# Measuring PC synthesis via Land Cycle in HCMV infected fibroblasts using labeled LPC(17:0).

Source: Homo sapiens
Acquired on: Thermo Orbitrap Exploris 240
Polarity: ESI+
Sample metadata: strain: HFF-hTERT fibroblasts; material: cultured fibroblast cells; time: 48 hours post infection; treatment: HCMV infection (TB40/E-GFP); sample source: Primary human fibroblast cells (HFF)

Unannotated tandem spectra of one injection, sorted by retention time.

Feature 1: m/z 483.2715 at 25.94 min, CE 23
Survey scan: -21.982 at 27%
162.2018:56 228.9704:100 254.8807:60 390.7778:67 469.3441:68

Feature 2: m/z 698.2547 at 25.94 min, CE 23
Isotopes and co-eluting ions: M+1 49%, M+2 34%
149.0797:94 196.7891:79 228.9645:100 232.9886:92 245.9511:93 668.8364:90

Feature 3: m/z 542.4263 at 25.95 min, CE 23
58.9649:19 64.0294:18 155.9769:19 205.8925:21 228.9660:100

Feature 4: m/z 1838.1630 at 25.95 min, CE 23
228.9642:100 248.2035:23 324.5558:23 336.7495:21 528.8514:24 546.7175:23 976.7425:23 1079.8751:28 1361.3191:27 1461.7091:24

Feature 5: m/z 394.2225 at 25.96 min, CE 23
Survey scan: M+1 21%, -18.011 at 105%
88.9781:100 175.0957:62 212.2092:60 365.3453:54

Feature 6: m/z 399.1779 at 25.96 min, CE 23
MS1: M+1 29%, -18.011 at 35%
57.0588:2 59.0334:2 62.9780:2 136.0399:2 399.1778:100

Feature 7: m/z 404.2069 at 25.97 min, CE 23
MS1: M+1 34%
68.1005:91 72.0725:77 110.8653:81 117.0361:75 141.0760:79 167.8482:73 182.8762:82 228.9727:84 234.0715:74 341.2458:100 360.9789:74 368.3954:70

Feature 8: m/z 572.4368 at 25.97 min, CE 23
104.8997:24 163.1645:26 228.9658:100 473.8035:25

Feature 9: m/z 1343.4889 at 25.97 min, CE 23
167.1941:63 182.9135:63 228.9655:100 909.0281:63

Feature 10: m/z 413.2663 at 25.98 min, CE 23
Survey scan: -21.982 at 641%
50.4073:35 52.2631:39 55.6492:34 60.8344:29 66.8968:30 68.6334:31 69.2613:31 81.2054:43 82.1745:37 114.3504:37 123.9037:34 147.4954:33 256.6906:37 413.2654:100

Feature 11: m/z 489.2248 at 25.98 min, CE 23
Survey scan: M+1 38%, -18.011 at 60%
124.8574:5 212.0839:5 228.9688:7 466.3036:5 489.2254:100

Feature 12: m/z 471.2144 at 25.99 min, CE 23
73.9650:13 121.9443:13 209.1527:13 228.9683:14 300.2124:14 312.2719:18 365.0009:14 471.2150:100

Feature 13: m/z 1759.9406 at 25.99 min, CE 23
202.0893:100 236.4531:59 302.4260:49 428.6998:54 497.3760:54 620.0032:61 1139.0391:59

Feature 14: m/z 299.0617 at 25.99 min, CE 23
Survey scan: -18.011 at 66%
57.8970:47 91.0740:42 92.0417:40 109.1268:37 154.0303:37 193.7796:42 202.0892:89 225.1274:100

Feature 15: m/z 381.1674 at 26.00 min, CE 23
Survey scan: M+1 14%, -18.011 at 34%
63.9345:6 73.9210:6 171.7885:6 224.7592:5 228.9708:8 261.3094:5 357.0603:5 381.1669:100

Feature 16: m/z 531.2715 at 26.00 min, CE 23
86.0878:23 88.0991:23 228.9629:43 368.9052:30 368.9355:27 380.7611:26 498.1848:24 531.2726:100

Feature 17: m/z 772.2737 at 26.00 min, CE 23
80.9478:93 89.0475:84 107.9669:100 124.0464:69 165.9841:77 254.9680:75 304.3054:82 360.3139:90 529.5242:78 650.3184:89 669.3660:79

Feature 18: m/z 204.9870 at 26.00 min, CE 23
82.1164:12 88.9782:19 98.0544:12 133.9887:13 202.8801:12 204.9870:100

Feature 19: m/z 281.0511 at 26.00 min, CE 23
77.9160:23 112.8689:26 252.2894:27 281.0510:100

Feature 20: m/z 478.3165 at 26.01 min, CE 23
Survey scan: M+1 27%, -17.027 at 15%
73.9137:60 202.0893:100 323.3904:50 325.9609:46 399.7357:53

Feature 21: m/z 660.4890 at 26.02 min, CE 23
71.9876:13 80.0585:14 202.0776:100 470.9941:16 550.5426:14 600.1384:14

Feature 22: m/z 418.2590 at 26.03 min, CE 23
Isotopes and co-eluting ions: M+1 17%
147.8563:14 193.2062:14 202.0780:100 203.0835:16 262.8834:15 279.2527:14 322.2725:15 383.9428:15

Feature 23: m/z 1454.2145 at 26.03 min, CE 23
178.2046:19 202.0783:100 840.5881:21 1008.8759:20 1026.5431:24

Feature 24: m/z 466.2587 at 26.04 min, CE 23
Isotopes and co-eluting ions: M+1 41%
79.0659:19 116.0008:15 119.0590:16 132.0148:15 141.9961:14 202.0777:100 291.0443:15 402.3969:14

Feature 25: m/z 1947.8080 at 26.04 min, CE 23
174.3872:21 196.8775:21 202.0779:100 203.0821:26 228.9613:91 367.8612:26 997.8654:25 1025.9611:21 1673.5704:23 1689.9774:29

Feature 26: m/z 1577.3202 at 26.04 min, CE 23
156.5371:19 202.0773:100 205.0612:19 228.9688:24 295.5488:18 542.7175:22

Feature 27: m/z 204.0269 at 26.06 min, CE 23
57.9068:9 88.9783:14 202.0774:60 204.0272:100

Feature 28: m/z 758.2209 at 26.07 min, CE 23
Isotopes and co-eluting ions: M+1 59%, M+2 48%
80.9478:7 88.9781:9 97.1042:6 149.0449:14 166.8924:6 167.0556:15 221.0850:19 225.0432:12 239.0951:32 281.0519:35 299.0617:100 341.0171:8 355.0699:49 359.0284:52 415.0364:48 429.0888:81 503.1069:62 530.5989:5 577.5809:6

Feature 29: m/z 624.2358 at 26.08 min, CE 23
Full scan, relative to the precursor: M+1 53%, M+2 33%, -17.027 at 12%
134.1477:92 283.3257:88 330.0405:87 338.0156:86 361.2999:100 552.4740:92

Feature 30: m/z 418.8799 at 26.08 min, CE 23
83.0651:67 202.0894:100 228.9733:70 375.7288:59

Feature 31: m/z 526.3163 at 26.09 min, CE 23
57.0446:96 77.9015:87 145.9611:100 185.0471:80 196.8173:83 308.8315:91

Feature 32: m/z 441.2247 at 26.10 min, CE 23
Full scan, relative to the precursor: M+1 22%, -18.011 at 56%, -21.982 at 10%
130.0787:3 154.8437:3 165.9265:4 228.9685:5 237.0640:3 240.1000:3 441.2242:100

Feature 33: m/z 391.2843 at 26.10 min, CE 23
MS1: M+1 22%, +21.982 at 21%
52.0791:22 69.1035:28 110.8539:21 113.9568:22 148.8749:22 188.9873:21 228.9697:100 266.7444:23 305.2045:21

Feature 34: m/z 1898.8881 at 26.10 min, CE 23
154.6125:40 202.0661:100 228.9603:43 292.2850:36 297.0391:45 333.4100:37 347.9860:42 664.7639:41 827.8000:49 849.3102:48 1720.6254:44

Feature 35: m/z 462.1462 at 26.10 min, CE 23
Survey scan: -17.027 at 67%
52.9312:80 100.9110:76 121.0238:81 343.1940:100

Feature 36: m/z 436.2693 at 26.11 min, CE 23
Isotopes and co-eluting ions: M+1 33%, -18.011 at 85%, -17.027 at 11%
113.8734:82 189.7857:74 228.2171:80 261.8960:81 316.3805:100

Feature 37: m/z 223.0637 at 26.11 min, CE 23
51.0284:16 84.0146:15 103.1193:16 117.8792:16 123.0111:15 202.0892:26 208.8119:16 223.0639:100

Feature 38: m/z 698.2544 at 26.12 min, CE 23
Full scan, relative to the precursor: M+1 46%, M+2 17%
80.9481:64 108.1475:50 149.0449:45 202.0895:100 221.0844:53 228.9681:71 363.8111:46 365.2226:47 388.4130:47 413.6725:50

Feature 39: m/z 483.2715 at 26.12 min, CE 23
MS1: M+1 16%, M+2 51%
62.9964:32 88.8915:35 88.9782:61 157.8565:36 228.9583:100 228.9738:96 322.3647:36 329.8925:34

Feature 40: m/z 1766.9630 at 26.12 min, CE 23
156.4185:47 202.0892:98 228.9595:100 228.9744:92 268.7068:53 291.9912:42 296.8864:42 301.1660:49 489.1877:47 767.4818:50 777.7728:47

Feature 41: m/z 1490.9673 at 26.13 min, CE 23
170.8995:58 193.2498:55 202.0892:100 322.0157:52 346.4207:54 501.8564:61 873.0773:58 1099.8778:67

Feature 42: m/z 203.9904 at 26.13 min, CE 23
66.8841:12 203.9906:100

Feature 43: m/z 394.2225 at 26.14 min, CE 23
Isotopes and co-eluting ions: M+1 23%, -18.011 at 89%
76.0337:72 208.8590:82 228.9664:100 360.0697:77

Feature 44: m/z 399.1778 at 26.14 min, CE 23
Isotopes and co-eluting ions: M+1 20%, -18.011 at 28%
67.0254:2 88.9781:3 181.0797:2 228.9668:3 399.1774:100

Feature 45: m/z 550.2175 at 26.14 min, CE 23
191.1921:32 228.9589:100 228.9747:66 317.9222:33

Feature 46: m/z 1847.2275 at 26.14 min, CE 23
162.6742:50 202.0893:100 339.1149:71 355.6476:49 564.7508:58 684.0284:74 989.8489:55 1030.0947:53 1686.3156:62 1729.6681:68

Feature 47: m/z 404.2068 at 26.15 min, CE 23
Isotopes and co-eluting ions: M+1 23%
99.9578:53 115.1160:52 202.0893:100 210.8984:56

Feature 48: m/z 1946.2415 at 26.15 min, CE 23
152.1185:59 160.4465:52 171.7354:44 183.4134:47 202.0894:100 360.8979:58 409.4578:52 435.4765:50 649.6749:51 747.8032:53 1768.5760:60 1802.2030:60

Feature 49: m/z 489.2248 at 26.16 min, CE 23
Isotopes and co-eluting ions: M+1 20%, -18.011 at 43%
91.1141:5 100.0911:5 271.1987:5 277.3492:4 399.9275:5 489.2248:100

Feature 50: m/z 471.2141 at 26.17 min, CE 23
51.0350:14 60.9697:16 67.0713:18 68.0471:16 79.8732:16 94.9514:15 189.9365:14 199.8119:14 216.8767:14 228.9634:16 407.8813:16 471.2140:100

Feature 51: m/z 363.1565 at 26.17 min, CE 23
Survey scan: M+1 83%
52.9058:16 61.0627:16 89.9880:16 94.1314:15 303.2996:15 363.1566:100
